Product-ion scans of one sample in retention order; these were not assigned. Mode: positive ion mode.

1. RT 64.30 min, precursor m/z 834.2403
| Mass | Relative |
| ---: | ---: |
| 359.0280 | 28 |
| 357.0678 | 77 |
| 356.0712 | 59 |
| 355.0701 | 100 |
| 299.0620 | 51 |
| 285.0095 | 34 |
| 281.0515 | 44 |
| 239.0954 | 30 |
| 221.0847 | 52 |
| 149.0449 | 59 |

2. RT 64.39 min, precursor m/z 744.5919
| Mass | Relative |
| ---: | ---: |
| 727.6752 | 3 |
| 726.7009 | 9 |
| 725.6975 | 7 |
| 687.6344 | 3 |
| 685.6039 | 6 |
| 684.6641 | 16 |
| 603.5582 | 66 |
| 539.1365 | 5 |
| 504.3457 | 9 |
| 183.9873 | 100 |

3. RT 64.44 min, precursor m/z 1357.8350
| Mass | Relative |
| ---: | ---: |
| 711.3802 | 100 |
| 710.3834 | 39 |
| 709.3802 | 21 |

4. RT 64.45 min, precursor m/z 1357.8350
| Mass | Relative |
| ---: | ---: |
| 711.4075 | 100 |
| 710.4180 | 47 |
| 709.4359 | 27 |
| 695.3864 | 2 |

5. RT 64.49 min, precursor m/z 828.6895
| Mass | Relative |
| ---: | ---: |
| 811.0330 | 5 |
| 786.4393 | 6 |
| 782.6206 | 7 |
| 769.8484 | 14 |
| 768.6636 | 7 |
| 687.5842 | 12 |
| 576.5297 | 9 |
| 575.0792 | 6 |
| 185.1026 | 11 |
| 184.0614 | 100 |

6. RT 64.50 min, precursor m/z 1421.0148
| Mass | Relative |
| ---: | ---: |
| 1349.5583 | 30 |
| 1297.9823 | 100 |
| 1297.3798 | 75 |
| 1245.6764 | 46 |
| 1193.5682 | 57 |
| 1128.2568 | 32 |
| 882.2410 | 29 |
| 669.6269 | 31 |
| 502.7679 | 32 |
| 135.1276 | 29 |

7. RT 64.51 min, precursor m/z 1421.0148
| Mass | Relative |
| ---: | ---: |
| 1403.2584 | 47 |
| 1402.5911 | 42 |
| 1363.4541 | 32 |
| 1361.2445 | 22 |
| 1272.1193 | 23 |
| 872.5774 | 64 |
| 871.6311 | 100 |
| 846.5295 | 39 |
| 845.4236 | 46 |
| 547.4996 | 25 |

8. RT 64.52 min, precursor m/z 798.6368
| Mass | Relative |
| ---: | ---: |
| 780.8448 | 15 |
| 767.0599 | 5 |
| 755.7330 | 4 |
| 740.8801 | 4 |
| 739.6946 | 100 |
| 738.5496 | 13 |
| 615.7576 | 9 |
| 609.9625 | 6 |
| 190.2333 | 3 |
| 184.1242 | 12 |

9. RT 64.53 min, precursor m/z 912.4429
| Mass | Relative |
| ---: | ---: |
| 852.4189 | 27 |
| 645.4462 | 3 |
| 442.2957 | 5 |
| 441.2916 | 13 |
| 412.1341 | 8 |
| 411.1357 | 3 |
| 265.9884 | 34 |
| 264.9869 | 15 |
| 184.0730 | 100 |
| 147.1167 | 4 |

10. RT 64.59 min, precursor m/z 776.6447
| Mass | Relative |
| ---: | ---: |
| 759.7629 | 4 |
| 758.6758 | 5 |
| 747.7131 | 3 |
| 678.4800 | 3 |
| 652.7004 | 5 |
| 591.6188 | 20 |
| 392.3386 | 4 |
| 186.0389 | 13 |
| 185.0450 | 21 |
| 184.0029 | 100 |

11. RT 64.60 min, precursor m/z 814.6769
| Mass | Relative |
| ---: | ---: |
| 797.7906 | 27 |
| 796.7726 | 46 |
| 780.2430 | 18 |
| 775.6868 | 25 |
| 756.4366 | 18 |
| 754.4139 | 30 |
| 716.9595 | 22 |
| 591.7126 | 19 |
| 488.2856 | 24 |
| 184.0382 | 100 |

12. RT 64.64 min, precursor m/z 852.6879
| Mass | Relative |
| ---: | ---: |
| 834.9574 | 22 |
| 834.1970 | 17 |
| 809.8120 | 10 |
| 793.7489 | 100 |
| 729.6113 | 16 |
| 711.7321 | 36 |
| 669.7451 | 17 |
| 667.4717 | 11 |
| 528.2659 | 8 |
| 184.0856 | 82 |

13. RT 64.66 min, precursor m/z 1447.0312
| Mass | Relative |
| ---: | ---: |
| 900.5219 | 11 |
| 897.5066 | 15 |
| 872.5038 | 77 |
| 871.6041 | 100 |
| 870.8838 | 10 |
| 854.5201 | 56 |
| 853.4882 | 64 |
| 845.4666 | 8 |
| 843.4977 | 9 |
| 575.4548 | 10 |

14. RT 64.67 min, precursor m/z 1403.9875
| Mass | Relative |
| ---: | ---: |
| 1395.7366 | 70 |
| 1386.7098 | 66 |
| 1385.8225 | 100 |
| 1381.3146 | 47 |
| 1359.7290 | 68 |
| 1344.0649 | 99 |
| 1296.8689 | 53 |
| 1166.1927 | 48 |
| 996.7214 | 87 |
| 755.4459 | 75 |

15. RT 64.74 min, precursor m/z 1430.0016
| Mass | Relative |
| ---: | ---: |
| 1412.3794 | 100 |
| 1400.3041 | 80 |
| 1385.8636 | 58 |
| 1369.2229 | 66 |
| 1287.9144 | 59 |
| 924.4004 | 67 |
| 854.6912 | 59 |
| 852.4993 | 57 |
| 759.5072 | 64 |
| 603.5265 | 65 |

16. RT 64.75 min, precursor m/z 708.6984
| Mass | Relative |
| ---: | ---: |
| 693.2987 | 39 |
| 692.4534 | 23 |
| 691.5061 | 100 |
| 690.7043 | 80 |
| 667.3196 | 60 |
| 663.5809 | 28 |
| 582.4386 | 37 |
| 581.5273 | 25 |
| 563.6082 | 41 |
| 453.0830 | 23 |

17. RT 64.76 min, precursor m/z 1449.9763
| Mass | Relative |
| ---: | ---: |
| 877.5844 | 11 |
| 875.5602 | 100 |
| 857.5238 | 4 |
| 849.5399 | 88 |
| 847.5460 | 13 |
| 831.5283 | 3 |
| 603.6099 | 4 |
| 601.5792 | 31 |
| 575.5730 | 28 |
| 573.5646 | 4 |

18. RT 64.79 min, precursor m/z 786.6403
| Mass | Relative |
| ---: | ---: |
| 768.6970 | 33 |
| 727.6163 | 4 |
| 474.4717 | 8 |
| 448.4260 | 22 |
| 423.4147 | 10 |
| 420.4198 | 12 |
| 395.3616 | 33 |
| 392.2700 | 100 |
| 364.2125 | 15 |
| 184.0035 | 28 |

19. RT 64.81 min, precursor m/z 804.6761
| Mass | Relative |
| ---: | ---: |
| 787.8212 | 4 |
| 786.7256 | 11 |
| 709.4531 | 10 |
| 680.7072 | 11 |
| 663.7133 | 8 |
| 607.7179 | 3 |
| 591.4221 | 3 |
| 186.0647 | 12 |
| 185.0354 | 24 |
| 184.0318 | 100 |

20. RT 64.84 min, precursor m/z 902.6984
| Mass | Relative |
| ---: | ---: |
| 866.9484 | 6 |
| 843.6840 | 100 |
| 842.6445 | 12 |
| 815.4015 | 7 |
| 709.4489 | 6 |
| 669.7888 | 5 |
| 620.2981 | 7 |
| 592.7852 | 8 |
| 492.6014 | 7 |
| 184.0426 | 42 |

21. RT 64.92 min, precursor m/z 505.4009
| Mass | Relative |
| ---: | ---: |
| 487.4024 | 100 |
| 462.2883 | 11 |
| 461.4560 | 19 |
| 460.2578 | 12 |
| 448.4325 | 10 |
| 445.3738 | 28 |
| 417.3490 | 14 |
| 401.2695 | 9 |
| 381.4290 | 11 |
| 379.3803 | 8 |

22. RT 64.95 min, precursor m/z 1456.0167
| Mass | Relative |
| ---: | ---: |
| 1438.2498 | 29 |
| 1437.3706 | 100 |
| 1220.6006 | 36 |
| 1007.6866 | 31 |
| 879.5415 | 43 |
| 877.2716 | 49 |
| 854.4484 | 30 |
| 852.6709 | 35 |
| 851.5381 | 43 |
| 602.5568 | 73 |

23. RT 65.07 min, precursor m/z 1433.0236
| Mass | Relative |
| ---: | ---: |
| 1415.0424 | 50 |
| 1414.3580 | 100 |
| 1400.7300 | 39 |
| 1374.8617 | 35 |
| 1364.9244 | 49 |
| 1083.9530 | 35 |
| 1021.4056 | 31 |
| 1003.6776 | 36 |
| 856.4999 | 46 |
| 853.9612 | 37 |

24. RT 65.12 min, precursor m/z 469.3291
| Mass | Relative |
| ---: | ---: |
| 451.2097 | 37 |
| 329.2578 | 100 |

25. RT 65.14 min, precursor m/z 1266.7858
| Mass | Relative |
| ---: | ---: |
| 1250.2091 | 56 |
| 1249.1278 | 100 |
| 1233.3662 | 15 |
| 1231.8206 | 21 |
| 1183.0371 | 15 |
| 958.6471 | 40 |
| 951.7144 | 15 |
| 901.9768 | 15 |
| 811.8215 | 18 |
| 803.7924 | 16 |

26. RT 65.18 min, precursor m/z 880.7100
| Mass | Relative |
| ---: | ---: |
| 862.8900 | 14 |
| 861.9712 | 8 |
| 837.5850 | 11 |
| 821.8239 | 100 |
| 820.9467 | 13 |
| 798.4905 | 9 |
| 713.6487 | 9 |
| 697.6692 | 18 |
| 185.0176 | 15 |
| 184.0564 | 47 |

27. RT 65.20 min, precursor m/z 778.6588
| Mass | Relative |
| ---: | ---: |
| 654.6157 | 22 |
| 186.0776 | 11 |
| 185.0770 | 24 |
| 184.0734 | 100 |
| 146.9819 | 5 |
| 125.0001 | 2 |

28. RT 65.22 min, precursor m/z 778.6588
| Mass | Relative |
| ---: | ---: |
| 760.8564 | 7 |
| 760.1234 | 2 |
| 743.7474 | 9 |
| 654.6890 | 100 |
| 392.2852 | 12 |
| 390.3032 | 3 |
| 387.3723 | 3 |
| 186.1518 | 7 |
| 184.9689 | 16 |
| 183.9770 | 50 |

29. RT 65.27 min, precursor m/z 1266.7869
| Mass | Relative |
| ---: | ---: |
| 1249.4460 | 100 |
| 1234.8231 | 74 |
| 1230.7114 | 37 |
| 1222.9686 | 39 |
| 1222.1144 | 53 |
| 1209.0332 | 69 |
| 1207.2046 | 46 |
| 1206.2614 | 47 |
| 1139.9767 | 66 |
| 987.7267 | 47 |

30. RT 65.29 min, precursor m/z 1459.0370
| Mass | Relative |
| ---: | ---: |
| 1442.2836 | 36 |
| 1399.9744 | 26 |
| 1268.7454 | 24 |
| 899.7080 | 29 |
| 885.6232 | 100 |
| 871.5276 | 82 |
| 867.5455 | 46 |
| 853.7250 | 48 |
| 853.0392 | 22 |
| 575.6307 | 23 |

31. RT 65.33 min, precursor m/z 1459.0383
| Mass | Relative |
| ---: | ---: |
| 1441.9751 | 91 |
| 1440.5107 | 100 |
| 1427.0126 | 86 |
| 1403.0297 | 66 |
| 1292.0422 | 65 |
| 1085.9386 | 86 |
| 1047.9965 | 88 |
| 897.4012 | 93 |
| 894.6021 | 68 |
| 858.4756 | 71 |

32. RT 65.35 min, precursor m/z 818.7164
| Mass | Relative |
| ---: | ---: |
| 800.7596 | 26 |
| 760.6243 | 3 |
| 759.6954 | 22 |
| 677.7467 | 5 |
| 635.7540 | 3 |
| 633.7091 | 21 |
| 464.5556 | 2 |
| 186.0688 | 9 |
| 185.0502 | 20 |
| 184.0443 | 100 |

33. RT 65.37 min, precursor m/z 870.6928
| Mass | Relative |
| ---: | ---: |
| 852.8585 | 52 |
| 851.7917 | 20 |
| 842.5845 | 30 |
| 811.7192 | 36 |
| 565.7303 | 36 |
| 492.3853 | 43 |
| 490.5088 | 37 |
| 464.5395 | 65 |
| 308.0363 | 25 |
| 184.0772 | 100 |

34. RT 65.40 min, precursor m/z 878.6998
| Mass | Relative |
| ---: | ---: |
| 835.6471 | 16 |
| 819.7699 | 21 |
| 737.7610 | 9 |
| 695.7040 | 4 |
| 592.5535 | 4 |
| 184.0218 | 100 |

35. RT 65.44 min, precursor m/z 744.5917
| Mass | Relative |
| ---: | ---: |
| 727.5520 | 3 |
| 726.7157 | 10 |
| 725.9039 | 8 |
| 685.6677 | 7 |
| 684.5767 | 12 |
| 603.5912 | 69 |
| 504.3941 | 7 |
| 480.3529 | 3 |
| 474.3392 | 4 |
| 183.9944 | 100 |

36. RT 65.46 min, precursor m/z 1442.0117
| Mass | Relative |
| ---: | ---: |
| 1424.3303 | 100 |
| 1423.3931 | 46 |
| 893.5745 | 36 |
| 867.6077 | 75 |
| 866.5022 | 53 |
| 865.3381 | 48 |
| 849.6062 | 39 |
| 839.5830 | 40 |
| 821.7113 | 40 |
| 590.6806 | 36 |

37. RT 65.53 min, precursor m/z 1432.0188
| Mass | Relative |
| ---: | ---: |
| 1432.0103 | 100 |
| 1415.4286 | 33 |
| 1414.5122 | 54 |
| 1400.4673 | 50 |
| 1359.6385 | 43 |
| 1347.9216 | 21 |
| 831.6528 | 24 |
| 726.6803 | 19 |
| 611.5355 | 21 |
| 536.7534 | 25 |

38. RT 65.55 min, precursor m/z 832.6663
| Mass | Relative |
| ---: | ---: |
| 814.8370 | 3 |
| 691.7318 | 100 |
| 690.7396 | 11 |
| 689.7500 | 7 |
| 355.1048 | 3 |
| 184.0288 | 10 |

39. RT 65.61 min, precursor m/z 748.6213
| Mass | Relative |
| ---: | ---: |
| 730.6929 | 7 |
| 729.8114 | 12 |
| 723.5232 | 8 |
| 721.4193 | 16 |
| 651.8223 | 12 |
| 571.3869 | 8 |
| 528.7151 | 7 |
| 492.3617 | 12 |
| 491.5543 | 8 |
| 184.0850 | 100 |

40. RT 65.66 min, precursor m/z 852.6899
| Mass | Relative |
| ---: | ---: |
| 834.2332 | 5 |
| 810.6650 | 7 |
| 809.6438 | 100 |
| 793.7456 | 53 |
| 792.6851 | 5 |
| 729.7722 | 7 |
| 711.7711 | 49 |
| 645.6648 | 6 |
| 578.7053 | 7 |
| 184.0326 | 37 |

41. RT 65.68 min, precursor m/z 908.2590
| Mass | Relative |
| ---: | ---: |
| 361.0264 | 36 |
| 359.0283 | 58 |
| 341.0179 | 34 |
| 299.0616 | 54 |
| 285.0099 | 46 |
| 239.0945 | 36 |
| 225.0425 | 63 |
| 221.0841 | 63 |
| 184.0729 | 62 |
| 149.0449 | 100 |

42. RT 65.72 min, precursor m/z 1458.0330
| Mass | Relative |
| ---: | ---: |
| 1449.3779 | 73 |
| 1440.3154 | 100 |
| 1414.5662 | 92 |
| 1399.0851 | 61 |
| 880.6710 | 80 |
| 879.4662 | 59 |
| 878.6346 | 79 |
| 851.6652 | 79 |
| 849.6199 | 61 |
| 577.7371 | 66 |

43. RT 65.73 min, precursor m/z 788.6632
| Mass | Relative |
| ---: | ---: |
| 774.4423 | 10 |
| 770.6854 | 25 |
| 760.7439 | 7 |
| 754.7644 | 9 |
| 744.9722 | 17 |
| 698.8583 | 14 |
| 647.7295 | 9 |
| 624.5094 | 10 |
| 291.3288 | 10 |
| 184.0651 | 100 |

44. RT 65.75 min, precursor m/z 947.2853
| Mass | Relative |
| ---: | ---: |
| 929.8906 | 70 |
| 929.0903 | 100 |
| 911.1587 | 46 |
| 886.6218 | 91 |
| 784.7814 | 29 |
| 690.6825 | 43 |
| 686.1659 | 34 |
| 547.0487 | 57 |
| 518.5027 | 29 |
| 465.5116 | 31 |

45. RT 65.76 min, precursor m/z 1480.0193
| Mass | Relative |
| ---: | ---: |
| 879.5507 | 24 |
| 878.5692 | 95 |
| 877.5762 | 100 |
| 876.5731 | 98 |
| 875.5895 | 68 |
| 605.6797 | 6 |
| 604.6049 | 31 |
| 603.5902 | 38 |
| 602.5781 | 28 |
| 601.5802 | 25 |

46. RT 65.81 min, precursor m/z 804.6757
| Mass | Relative |
| ---: | ---: |
| 786.8668 | 3 |
| 186.0936 | 9 |
| 185.0087 | 19 |
| 184.0388 | 100 |

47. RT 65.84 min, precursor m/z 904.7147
| Mass | Relative |
| ---: | ---: |
| 887.8820 | 34 |
| 886.2147 | 52 |
| 861.7664 | 50 |
| 845.8853 | 100 |
| 721.6821 | 41 |
| 622.1573 | 38 |
| 620.7955 | 53 |
| 619.6559 | 29 |
| 464.5271 | 44 |
| 184.1637 | 82 |

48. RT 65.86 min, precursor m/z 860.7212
| Mass | Relative |
| ---: | ---: |
| 843.6748 | 40 |
| 833.1500 | 62 |
| 817.7012 | 38 |
| 802.2961 | 72 |
| 798.8744 | 54 |
| 717.4038 | 100 |
| 675.8280 | 46 |
| 579.3105 | 40 |
| 508.6026 | 41 |
| 356.3597 | 44 |

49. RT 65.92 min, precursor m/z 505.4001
| Mass | Relative |
| ---: | ---: |
| 496.7932 | 12 |
| 488.7730 | 9 |
| 487.6503 | 100 |
| 463.4143 | 12 |
| 459.8376 | 16 |
| 445.9817 | 14 |
| 443.3837 | 9 |
| 361.3860 | 15 |
| 282.9604 | 15 |
| 239.1321 | 17 |

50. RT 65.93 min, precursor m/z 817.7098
| Mass | Relative |
| ---: | ---: |
| 799.6454 | 19 |
| 732.9484 | 6 |
| 718.6743 | 5 |
| 694.7095 | 6 |
| 693.9503 | 6 |
| 566.2164 | 10 |
| 463.4230 | 17 |
| 378.4356 | 7 |
| 185.0118 | 9 |
| 183.9847 | 100 |

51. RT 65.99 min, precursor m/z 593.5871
| Mass | Relative |
| ---: | ---: |
| 575.7021 | 49 |
| 574.8173 | 24 |
| 327.3637 | 35 |
| 309.3832 | 69 |
| 297.1837 | 38 |
| 281.1967 | 100 |
| 225.2521 | 39 |
| 211.2375 | 27 |
| 169.1728 | 34 |
| 141.1641 | 32 |

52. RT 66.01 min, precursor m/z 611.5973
| Mass | Relative |
| ---: | ---: |
| 602.8846 | 16 |
| 594.4514 | 56 |
| 593.6216 | 44 |
| 562.6123 | 13 |
| 556.7844 | 22 |
| 547.2089 | 11 |
| 373.1801 | 18 |
| 357.0571 | 100 |
| 356.1639 | 44 |
| 355.1121 | 80 |

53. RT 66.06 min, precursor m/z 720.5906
| Mass | Relative |
| ---: | ---: |
| 704.5920 | 4 |
| 703.6194 | 14 |
| 702.7100 | 14 |
| 699.4773 | 3 |
| 595.4404 | 7 |
| 594.4241 | 5 |
| 580.5237 | 3 |
| 579.5421 | 4 |
| 185.0137 | 6 |
| 183.9826 | 100 |

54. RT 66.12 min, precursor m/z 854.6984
| Mass | Relative |
| ---: | ---: |
| 845.0104 | 4 |
| 836.7483 | 19 |
| 833.2119 | 4 |
| 811.7789 | 22 |
| 796.9041 | 5 |
| 795.8175 | 22 |
| 756.7335 | 3 |
| 731.7290 | 4 |
| 713.8795 | 8 |
| 184.0217 | 100 |

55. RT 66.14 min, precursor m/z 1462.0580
| Mass | Relative |
| ---: | ---: |
| 1444.2303 | 36 |
| 1443.4574 | 45 |
| 1419.6644 | 47 |
| 1376.9089 | 100 |
| 887.6105 | 41 |
| 885.7964 | 51 |
| 875.6208 | 44 |
| 873.5979 | 61 |
| 859.6019 | 74 |
| 601.7163 | 70 |

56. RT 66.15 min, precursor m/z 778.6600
| Mass | Relative |
| ---: | ---: |
| 770.0088 | 8 |
| 760.9806 | 17 |
| 743.5774 | 19 |
| 655.7634 | 5 |
| 654.7076 | 100 |
| 632.7366 | 7 |
| 593.7012 | 5 |
| 186.1002 | 9 |
| 184.9885 | 19 |
| 183.9802 | 94 |

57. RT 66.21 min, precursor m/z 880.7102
| Mass | Relative |
| ---: | ---: |
| 862.6995 | 12 |
| 837.2805 | 4 |
| 824.6693 | 4 |
| 821.7908 | 100 |
| 820.8275 | 6 |
| 796.6003 | 4 |
| 697.5923 | 7 |
| 186.1501 | 4 |
| 185.0206 | 11 |
| 184.0031 | 37 |

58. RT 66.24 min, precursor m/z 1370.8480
| Mass | Relative |
| ---: | ---: |
| 1354.0757 | 100 |
| 1327.9073 | 46 |
| 1321.4369 | 38 |
| 1295.1991 | 40 |
| 1286.9801 | 34 |
| 1285.0198 | 38 |
| 1157.7893 | 36 |
| 1071.9674 | 36 |
| 825.1548 | 58 |
| 637.5650 | 37 |

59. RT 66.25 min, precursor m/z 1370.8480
| Mass | Relative |
| ---: | ---: |
| 1353.1700 | 82 |
| 1349.6630 | 48 |
| 1311.3633 | 89 |
| 1310.2467 | 55 |
| 1273.8340 | 52 |
| 1098.5579 | 55 |
| 1065.6594 | 42 |
| 1029.9124 | 55 |
| 878.6056 | 63 |
| 825.4216 | 100 |

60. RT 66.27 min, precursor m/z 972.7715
| Mass | Relative |
| ---: | ---: |
| 955.6429 | 44 |
| 954.9397 | 100 |
| 954.0304 | 72 |
| 935.0043 | 21 |
| 912.6362 | 34 |
| 716.5355 | 20 |
| 483.4994 | 18 |
| 467.4254 | 61 |
| 439.4075 | 29 |
| 355.4110 | 28 |

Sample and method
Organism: Homo sapiens
MS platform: LTQ Orbitrap Velos
Time: 0 h
Extract: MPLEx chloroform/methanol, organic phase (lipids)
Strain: Calu-3
Material: cultured lung cells, lipid extract
Treatment: mock infection
Method: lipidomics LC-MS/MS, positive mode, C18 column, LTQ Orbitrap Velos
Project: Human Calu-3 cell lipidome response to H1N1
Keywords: omics, lipidomics, H7N9
MassIVE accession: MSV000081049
